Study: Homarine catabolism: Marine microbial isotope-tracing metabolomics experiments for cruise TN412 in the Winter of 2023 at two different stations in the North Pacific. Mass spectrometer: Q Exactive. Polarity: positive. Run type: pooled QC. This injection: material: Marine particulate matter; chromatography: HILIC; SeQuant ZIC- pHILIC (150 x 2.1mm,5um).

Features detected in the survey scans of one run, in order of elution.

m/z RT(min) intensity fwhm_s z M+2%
112.025 6.47 3.0e4 8 - -
365.207 6.49 3.9e4 71 - -
113.110 6.50 1.9e5 36 - -
158.118 6.50 1.7e5 20 - -
168.088 6.50 4.2e4 9 - -
105.070 6.50 3.8e4 13 - -
289.041 6.52 4.8e4 14 - -
329.280 6.52 4.5e4 45 - -
144.928 6.52 3.6e4 25 - -
189.073 6.53 4.7e4 20 - -
106.066 6.53 3.0e4 19 - -
103.055 6.55 6.8e4 20 - -
107.967 6.55 4.0e4 34 - -
109.102 6.55 3.9e4 13 - -
118.123 6.57 2.9e5 17 - -
72.081 6.57 1.5e5 15 - -
80.050 6.57 1.0e5 63 - -
116.017 6.57 9.1e4 164 - -
112.062 6.57 8.0e4 11 - -
114.128 6.57 3.1e4 80 - -
261.121 6.58 1.2e5 58 - -
311.021 6.58 7.5e4 11 - -
69.045 6.58 3.9e4 19 - -
102.128 6.58 3.5e4 11 - -
163.075 6.58 3.5e4 77 - -
105.045 6.61 3.9e4 15 - -
570.847 6.64 3.5e4 82 - -
121.078 6.64 3.3e4 12 - -
250.043 6.64 3.1e4 15 - -
89.060 6.66 3.4e4 85 - -
128.131 6.67 8.9e4 16 - -
315.301 6.67 4.2e4 48 - -
335.158 6.67 4.0e4 34 - -
226.180 6.67 3.9e4 57 - -
92.058 6.67 3.2e4 9 - -
111.805 6.69 4.6e4 19 - -
101.071 6.71 3.2e5 4 - -
140.082 6.71 1.7e5 4 - -
102.067 6.71 1.6e5 4 - -
137.082 6.71 1.4e5 7 - -
128.082 6.71 9.3e4 5 - -
89.072 6.71 8.7e4 9 - -
151.097 6.71 7.3e4 6 - -
114.067 6.71 7.0e4 6 - -
136.087 6.71 6.8e4 5 - -
275.075 6.71 6.3e4 13 - -
139.098 6.71 6.3e4 7 - -
112.051 6.71 5.9e4 14 - -
170.092 6.71 5.8e4 7 - -
149.082 6.71 5.6e4 11 - -
152.082 6.71 5.1e4 4 - -
156.077 6.71 4.9e4 4 - -
153.077 6.71 4.9e4 7 - -
164.093 6.71 4.5e4 8 - -
138.103 6.71 4.4e4 8 - -
97.040 6.71 4.3e4 16 - -
220.118 6.71 3.8e4 19 - -
100.051 6.71 3.7e4 29 - -
210.050 6.71 3.5e4 20 - -
129.066 6.71 3.5e4 15 - -
143.082 6.71 3.4e4 9 - -
115.087 6.71 3.4e4 11 - -
123.056 6.71 3.2e4 28 - -
486.840 6.71 3.0e4 20 - -
174.137 6.72 1.5e5 19 - -
218.139 6.72 7.0e4 23 - -
338.056 6.72 5.2e4 22 - -
213.094 6.72 3.8e4 8 - -
167.083 6.72 3.4e4 15 - -
150.027 6.72 3.2e4 64 - -
108.056 6.72 3.2e4 22 - -
105.070 6.72 3.2e4 14 - -
137.046 6.74 1.8e5 22 - -
310.310 6.74 3.7e4 32 - -
158.154 6.78 3.6e4 44 - -
123.041 6.80 2.8e5 22 - -
312.041 6.80 1.2e5 181 - -
112.175 6.80 6.4e4 8 - -
330.060 6.81 3.6e4 28 - -
112.421 6.86 4.5e4 13 - -
112.051 6.87 9.0e4 9 - -
130.159 6.89 2.0e5 34 - -
186.113 6.89 7.0e4 18 - -
125.091 6.89 3.7e4 28 - -
205.155 6.89 3.6e4 17 - -
91.042 6.89 3.3e4 36 - -
171.138 6.91 3.1e4 69 - -
139.123 6.94 3.0e4 39 - -
192.123 6.95 3.5e5 21 1 -
144.982 6.97 2.6e5 191 - -
105.045 6.97 3.2e4 19 - -
142.086 6.98 9.2e4 72 - -
228.123 7.00 3.4e4 49 - -
154.086 7.01 3.2e4 57 - -
96.958 7.03 3.2e4 16 - -
102.092 7.04 2.3e5 71 - -
112.051 7.04 8.2e4 8 - -
188.092 7.06 5.1e4 11 - -
173.129 7.07 3.1e5 19 - -
155.082 7.07 5.8e4 15 - -
112.421 7.07 4.2e4 10 - -
112.051 7.11 2.0e5 4 - -
113.110 7.14 1.4e5 26 - -
138.049 7.14 1.3e5 6 - -
165.076 7.15 4.6e4 21 - -
112.175 7.15 4.3e4 5 - -
150.078 7.17 1.5e5 16 - -
383.400 7.17 4.7e4 95 - -
138.043 7.22 1.5e5 16 - -
124.041 7.22 4.6e4 23 - -
355.934 7.22 4.1e4 47 - -
654.829 7.22 3.3e4 21 - -
208.939 7.22 3.3e4 64 - -
164.136 7.22 3.1e4 78 - -
225.207 7.23 1.3e5 102 - -
182.103 7.23 6.5e4 20 - -
392.288 7.23 4.2e4 38 - -
126.092 7.23 3.5e4 48 - -
552.810 7.23 3.4e4 17 - -
160.025 7.26 3.6e4 7 - -
250.080 7.28 9.1e4 14 - -
228.098 7.29 1.6e5 15 - -
98.985 7.29 3.9e4 27 - -
158.154 7.31 3.1e4 36 - -
73.065 7.32 5.0e4 47 - -
158.081 7.32 4.1e4 65 - -
105.045 7.32 3.3e4 16 - -
716.830 7.34 3.2e4 51 - -
168.150 7.37 4.7e4 19 - -
124.043 7.39 3.4e4 9 - -
199.181 7.39 3.3e4 39 - -
75.100 7.40 4.1e4 45 - -
212.139 7.42 1.1e5 20 - -
112.062 7.42 4.3e4 15 - -
102.067 7.43 7.8e4 4 - -
112.421 7.43 3.4e4 4 - -
187.058 7.46 4.2e4 50 - -
77.073 7.48 9.5e4 8 - -
282.030 7.48 3.1e4 43 - -
207.170 7.49 9.2e4 12 - -
148.097 7.49 3.9e4 21 - -
297.049 7.51 5.3e4 83 - -
216.095 7.51 5.1e4 30 - -
172.097 7.51 4.2e4 34 - -
210.058 7.51 3.9e4 53 - -
133.099 7.52 4.9e4 24 - -
285.145 7.54 2.8e5 22 - -
401.125 7.56 2.4e5 10 1 -
137.082 7.56 1.7e5 6 - -
384.109 7.56 1.3e5 16 - -
326.056 7.56 1.2e5 15 - -
77.073 7.56 1.1e5 7 - -
149.082 7.56 6.7e4 6 - -
206.046 7.56 6.2e4 12 - -
191.139 7.56 6.1e4 15 - -
78.081 7.56 4.0e4 15 - -
153.077 7.56 4.0e4 11 - -
91.042 7.56 3.9e4 9 - -
139.098 7.56 3.5e4 7 - -
437.161 7.57 7.3e4 14 - -
382.082 7.57 4.5e4 11 - -
286.148 7.59 4.9e4 17 - -
112.421 7.59 3.1e4 7 - -
86.097 7.60 3.0e5 18 1 -
82.538 7.60 4.8e4 11 - -
134.033 7.65 2.5e5 12 - -
95.025 7.65 1.0e5 27 - -
213.094 7.65 4.7e4 23 - -
172.108 7.68 3.5e5 6 - -
192.124 7.68 3.4e5 5 - -
96.056 7.68 3.0e5 6 - -
204.124 7.68 2.9e5 6 - -
236.114 7.68 2.7e5 4 - -
232.120 7.68 2.6e5 4 - -
100.040 7.68 2.3e5 4 - -
123.056 7.68 2.1e5 6 - -
195.088 7.68 2.1e5 4 - -
81.045 7.68 2.0e5 12 - -
233.114 7.68 1.8e5 5 - -
74.061 7.68 1.8e5 33 - -
120.972 7.68 1.7e5 4 - -
186.124 7.68 1.7e5 6 - -
111.067 7.68 1.6e5 4 - -
145.078 7.68 1.5e5 4 - -
117.102 7.68 1.5e5 4 - -
144.069 7.68 1.4e5 4 - -
380.875 7.68 1.3e5 57 - -
69.045 7.68 1.3e5 5 - -
244.119 7.68 1.3e5 7 - -
162.077 7.68 9.4e4 5 - -
88.051 7.68 9.3e4 6 - -
245.151 7.68 8.8e4 5 - -
72.045 7.68 8.4e4 6 - -
268.893 7.68 8.3e4 3 - -
170.129 7.68 8.0e4 4 - -
187.108 7.68 7.8e4 3 - -
230.140 7.68 7.7e4 8 - -
319.895 7.68 7.4e4 4 - -
141.113 7.68 7.3e4 6 - -
358.881 7.68 7.1e4 6 - -
292.877 7.68 7.1e4 6 - -
526.884 7.68 7.1e4 4 - -
96.045 7.68 6.9e4 5 - -
270.147 7.68 6.9e4 7 - -
82.066 7.68 6.8e4 5 - -
168.069 7.68 6.3e4 6 - -
279.159 7.68 6.3e4 15 - -
115.123 7.68 6.0e4 59 - -
91.051 7.68 6.0e4 16 - -
191.111 7.68 5.9e4 20 - -
93.045 7.68 5.3e4 10 - -
154.072 7.68 5.1e4 10 - -
217.069 7.68 4.9e4 12 - -
113.110 7.71 1.5e5 9 - -
100.025 7.71 3.6e4 29 - -
182.067 7.74 3.4e5 14 - -
106.087 7.74 1.8e5 19 - -
160.097 7.74 1.8e5 17 - -
150.027 7.74 3.8e4 14 - -
112.421 7.77 3.5e4 9 - -
97.089 7.77 3.3e4 29 - -
173.129 7.79 1.8e5 28 - -
152.071 7.80 2.8e5 15 - -
130.086 7.80 1.0e5 15 - -
632.847 7.80 3.3e4 11 - -
105.045 7.80 3.3e4 21 - -
241.060 7.82 3.9e4 12 - -
183.071 7.82 3.1e4 13 - -
189.123 7.83 1.7e5 15 - -
174.113 7.83 6.3e4 14 - -
112.175 7.83 4.4e4 6 - -
154.086 7.83 3.5e4 5 - -
113.109 7.85 1.3e5 5 - -
182.118 7.85 4.5e4 7 - -
234.185 7.85 4.4e4 51 - -
130.050 7.86 7.9e4 14 - -
193.095 7.86 7.8e4 122 - -
114.119 7.88 1.2e5 213 - -
77.039 7.88 4.2e4 8 - -
91.030 7.89 7.0e4 18 - -
250.051 7.89 4.4e4 40 - -
226.180 7.89 3.2e4 25 - -
166.050 7.91 4.5e4 11 - -
213.123 7.91 3.6e4 11 - -
282.120 7.92 3.8e4 10 - -
228.196 7.94 9.1e4 180 - -
192.123 7.94 6.5e4 14 - -
116.017 7.96 9.3e4 79 - -
239.149 7.97 4.5e4 7 - -
118.420 7.99 1.2e5 4 - -
118.019 8.00 1.2e5 7 - -
123.103 8.00 9.1e4 15 - -
213.094 8.00 6.9e4 12 - -
118.154 8.02 3.1e5 6 - -
117.991 8.02 1.2e5 14 - -
251.985 8.02 8.1e4 8 - -
161.092 8.02 8.0e4 7 - -
235.165 8.03 2.8e5 8 - -
118.420 8.03 1.9e5 10 - -
96.081 8.03 8.6e4 121 - -
446.847 8.03 7.4e4 66 - -
227.139 8.03 6.0e4 8 - -
75.100 8.03 4.5e4 8 - -
117.754 8.05 1.8e5 16 - -
173.042 8.05 1.1e5 17 - -
122.094 8.05 7.8e4 17 - -
191.111 8.05 6.8e4 33 - -
223.097 8.05 5.6e4 12 - -
141.066 8.06 3.3e5 13 - -
123.097 8.06 3.2e5 14 - -
146.980 8.06 1.4e5 151 - -
161.096 8.06 9.1e4 16 - -
102.128 8.06 6.4e4 8 - -
102.055 8.08 6.6e4 20 - -
464.883 8.08 6.2e4 16 - -
288.192 8.08 5.2e4 14 - -
118.121 8.09 6.3e4 13 - -
67.055 8.09 5.1e4 19 - -
140.068 8.11 3.5e5 12 - -
340.882 8.11 3.4e5 22 - -
111.056 8.11 3.0e5 3 - -
125.071 8.11 3.0e5 5 - -
186.944 8.11 2.8e5 4 - -
87.056 8.11 1.8e5 5 - -
226.937 8.11 1.7e5 6 - -
166.975 8.11 8.0e4 25 - -
228.124 8.11 7.6e4 9 - -
102.034 8.11 6.3e4 16 - -
242.150 8.14 1.7e5 16 - -
130.086 8.14 5.9e4 25 - -
77.039 8.14 4.7e4 23 - -
329.280 8.14 4.1e4 17 - -
155.054 8.16 1.8e5 11 - -
183.077 8.16 1.3e5 16 - -
112.062 8.16 7.7e4 15 - -
113.046 8.16 6.3e4 10 - -
133.032 8.17 1.4e5 14 - -
210.059 8.17 5.5e4 6 - -
198.185 8.17 4.8e4 106 - -
336.326 8.19 5.3e4 9 - -
223.097 8.19 5.3e4 9 - -
177.055 8.19 5.2e4 19 - -
122.007 8.20 3.4e5 4 - -
120.972 8.20 3.0e5 4 - -
232.120 8.20 2.9e5 4 - -
226.937 8.20 2.9e5 4 - -
207.124 8.20 2.6e5 4 - -
222.135 8.20 2.5e5 4 - -
212.936 8.20 2.3e5 8 - -
292.908 8.20 2.3e5 4 - -
195.088 8.20 2.0e5 4 - -
402.882 8.20 1.8e5 4 - -
96.056 8.20 1.7e5 7 - -
123.056 8.20 1.7e5 4 - -
166.108 8.20 1.7e5 7 - -
236.114 8.20 1.5e5 14 - -
69.045 8.20 1.5e5 5 - -
233.114 8.20 1.4e5 7 - -
111.067 8.20 1.4e5 4 - -
202.922 8.20 1.4e5 5 - -
177.077 8.20 1.3e5 4 - -
231.135 8.20 1.3e5 3 - -
198.087 8.20 1.1e5 9 - -
162.929 8.20 1.1e5 4 - -
139.049 8.20 1.1e5 4 - -
217.108 8.20 1.0e5 4 - -
244.119 8.20 1.0e5 7 - -
151.062 8.20 9.4e4 5 - -
276.934 8.20 9.0e4 23 - -
94.066 8.20 8.8e4 43 - -
161.092 8.20 8.8e4 19 - -
168.069 8.20 8.2e4 5 - -
60.064 8.20 8.0e4 44 - -
170.129 8.20 7.9e4 6 - -
131.118 8.20 7.9e4 9 - -
257.152 8.20 7.7e4 4 - -
270.147 8.20 7.5e4 3 - -
60.057 8.20 7.3e4 4 - -
162.076 8.20 7.2e4 15 - -
141.113 8.20 6.7e4 7 - -
245.150 8.20 6.5e4 6 - -
88.051 8.20 6.3e4 4 - -
162.113 8.20 6.3e4 4 - -
96.045 8.20 5.8e4 9 - -
279.159 8.20 5.3e4 32 - -
227.139 8.20 4.9e4 6 - -
172.116 8.22 2.1e5 188 - -
268.104 8.22 1.0e5 11 - -
180.952 8.22 6.8e4 20 - -
111.805 8.22 4.3e4 52 - -
203.139 8.22 3.7e4 10 - -
159.065 8.22 3.2e4 22 - -
130.050 8.23 2.9e5 32 - -
152.057 8.23 2.8e5 12 - -
100.076 8.23 1.7e5 376 - -
113.109 8.23 1.5e5 6 - -
290.086 8.23 9.2e4 16 - -
192.952 8.23 8.3e4 22 - -
93.041 8.23 5.5e4 16 - -
256.166 8.23 3.8e4 67 - -
343.296 8.23 3.5e4 19 - -
316.927 8.25 9.5e4 22 - -
382.898 8.25 7.5e4 22 2 -
199.169 8.25 5.2e4 22 - -
140.107 8.25 4.3e4 48 - -
84.081 8.25 3.1e4 11 - -
164.057 8.26 2.7e5 16 1 -
186.039 8.26 2.3e5 16 - -
354.051 8.26 1.4e5 90 - -
80.050 8.26 9.8e4 77 - -
250.051 8.26 7.4e4 53 - -
216.095 8.26 5.1e4 9 - -
95.019 8.26 3.5e4 20 - -
241.059 8.26 3.2e4 33 - -
112.051 8.28 1.0e5 7 - -
445.165 8.28 5.5e4 17 - -
102.128 8.28 4.4e4 18 - -
112.175 8.28 4.4e4 20 - -
172.097 8.28 3.8e4 50 - -
193.021 8.28 3.8e4 13 - -
257.267 8.28 3.7e4 21 - -
128.071 8.28 3.3e4 36 - -
199.058 8.33 7.3e4 25 - -
144.066 8.33 3.4e4 40 - -
113.000 8.34 9.6e4 10 - -
163.013 8.34 3.6e4 13 - -
159.030 8.34 3.1e4 15 - -
123.021 8.37 6.5e4 10 - -
324.077 8.39 5.2e4 65 - -
307.044 8.40 4.5e4 13 - -
112.421 8.42 4.0e4 4 - -
355.935 8.42 3.7e4 13 - -
149.117 8.42 3.6e4 39 - -
160.097 8.43 3.0e5 16 1 -
269.088 8.43 2.1e5 13 - -
138.043 8.43 5.6e4 15 - -
146.081 8.43 3.8e4 22 - -
73.077 8.45 2.2e5 5 - -
137.082 8.45 1.6e5 3 - -
99.067 8.45 7.7e4 5 - -
